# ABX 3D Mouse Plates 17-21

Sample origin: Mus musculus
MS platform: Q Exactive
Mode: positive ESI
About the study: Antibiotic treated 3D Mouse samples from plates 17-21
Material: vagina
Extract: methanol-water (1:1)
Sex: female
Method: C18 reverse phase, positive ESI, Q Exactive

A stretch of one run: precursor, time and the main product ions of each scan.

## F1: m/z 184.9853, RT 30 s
strong (>30%): 88.0218 127.0331
medium (5-30%): 55.9351 105.9350 140.9941 160.1666 164.9084

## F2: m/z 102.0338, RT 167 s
strong (>30%): 56.9652 84.9597 97.0075
medium (5-30%): 59.9306 60.9580 60.9868 71.9521 78.9971 79.0179
weak (<5%): 60.0448 61.9281 74.0603

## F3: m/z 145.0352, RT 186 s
strong (>30%): 122.0191
medium (5-30%): 84.9597 97.0075 121.9660
weak (<5%): 62.9295 103.9554 120.9648 126.9552

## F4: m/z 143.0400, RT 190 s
strong (>30%): 84.9597 118.9673 120.0235
medium (5-30%): 59.9306 60.9581 78.9971 97.0076 102.0129 102.9703 116.9716 119.9680 120.9649
weak (<5%): 60.9869 70.9582 100.9566

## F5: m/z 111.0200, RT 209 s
strong (>30%): 70.9420 70.9581 87.0041 88.0042 88.9684 97.0095
medium (5-30%): 55.9349 69.9343 88.9523 89.0019
weak (<5%): 68.9628 77.9989

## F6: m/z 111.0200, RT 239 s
strong (>30%): 69.9342 70.9420 70.9581 87.0041 88.0042 97.0095
medium (5-30%): 55.9349 77.9991 88.9524 88.9684 89.0021 96.0098 98.0075
weak (<5%): 72.9376

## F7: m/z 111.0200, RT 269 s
strong (>30%): 70.9420 70.9581 87.0039 88.0042 88.9684 97.0095
medium (5-30%): 55.9348 69.9342 88.9522 89.0018 96.0091 98.0070
weak (<5%): 68.9628 70.0655 77.9988 90.9475

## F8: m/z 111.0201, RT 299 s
strong (>30%): 87.0040 88.0042
medium (5-30%): 69.9343 70.9421 70.9581 77.9989 88.9524 88.9684 89.0018 96.0092 97.0095
weak (<5%): 55.9348 72.9374 90.9477 98.0072

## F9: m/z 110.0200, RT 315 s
strong (>30%): 87.0040
medium (5-30%): 77.9989 88.0042 96.0092 97.0095
weak (<5%): 69.9343 72.9373 90.9476

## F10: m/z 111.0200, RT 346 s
strong (>30%): 87.0040 88.0042
medium (5-30%): 69.9342 70.9420 70.9581 77.9988 88.9523 88.9683 89.0019 96.0092 97.0095
weak (<5%): 72.9372 90.9475

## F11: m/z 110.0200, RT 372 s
strong (>30%): 87.0040
medium (5-30%): 77.9988 88.0042 96.0092
weak (<5%): 72.9372 97.0095

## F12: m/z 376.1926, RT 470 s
strong (>30%): 335.1660
medium (5-30%): 331.1362 333.1501 334.1644 336.1692
